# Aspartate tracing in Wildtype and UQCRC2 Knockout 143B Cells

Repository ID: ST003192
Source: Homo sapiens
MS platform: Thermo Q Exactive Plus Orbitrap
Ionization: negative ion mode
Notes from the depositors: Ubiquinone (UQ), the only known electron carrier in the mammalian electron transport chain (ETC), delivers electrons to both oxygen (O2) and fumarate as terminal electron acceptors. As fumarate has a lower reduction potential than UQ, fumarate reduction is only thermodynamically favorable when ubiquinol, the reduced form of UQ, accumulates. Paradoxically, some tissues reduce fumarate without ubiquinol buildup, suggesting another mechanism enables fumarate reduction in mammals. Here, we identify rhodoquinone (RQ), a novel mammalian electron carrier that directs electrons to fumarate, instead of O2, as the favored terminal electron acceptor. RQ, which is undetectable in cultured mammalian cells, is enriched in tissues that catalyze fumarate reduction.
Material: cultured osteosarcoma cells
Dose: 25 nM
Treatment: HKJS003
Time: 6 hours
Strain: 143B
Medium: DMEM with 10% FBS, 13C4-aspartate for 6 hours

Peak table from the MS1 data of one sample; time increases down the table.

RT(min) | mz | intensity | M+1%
8.86 | 174.114 | 5.2e4 | -
8.86 | 286.060 | 5.0e4 | -
8.86 | 133.086 | 3.6e4 | -
8.86 | 126.091 | 3.2e4 | -
8.86 | 276.997 | 2.5e4 | -
8.86 | 246.056 | 2.5e4 | -
8.89 | 174.031 | 2.3e5 | -
8.89 | 176.043 | 2.1e5 | -
8.89 | 131.053 | 1.9e5 | -
8.89 | 175.037 | 1.2e5 | -
8.89 | 130.038 | 1.1e5 | -
8.89 | 173.965 | 7.0e4 | -
8.89 | 160.042 | 5.8e4 | -
8.89 | 174.063 | 4.6e4 | -
8.89 | 123.080 | 4.1e4 | -
8.89 | 512.177 | 3.9e4 | -
8.89 | 96.992 | 3.5e4 | -
8.89 | 99.007 | 3.3e4 | -
8.91 | 349.018 | 9.7e4 | -
8.91 | 468.128 | 7.6e4 | 22
8.91 | 842.296 | 6.6e4 | -
8.91 | 476.164 | 3.6e4 | -
8.91 | 144.073 | 3.3e4 | -
8.91 | 115.049 | 3.2e4 | -
8.94 | 159.129 | 6.6e4 | -
8.94 | 293.098 | 5.4e4 | -
8.94 | 316.084 | 5.3e4 | -
8.94 | 133.064 | 4.1e4 | -
8.94 | 142.094 | 3.1e4 | -
8.94 | 237.133 | 2.9e4 | -
8.94 | 90.932 | 2.7e4 | -
8.94 | 343.090 | 1.1e5 | 18
8.94 | 407.088 | 2.5e4 | -
8.96 | 146.052 | 1.9e5 | -
8.96 | 186.025 | 6.8e4 | -
8.96 | 110.999 | 5.7e4 | -
8.96 | 331.055 | 5.3e4 | -
8.96 | 97.148 | 2.8e4 | -
8.98 | 168.027 | 2.0e5 | -
8.98 | 179.056 | 8.7e4 | -
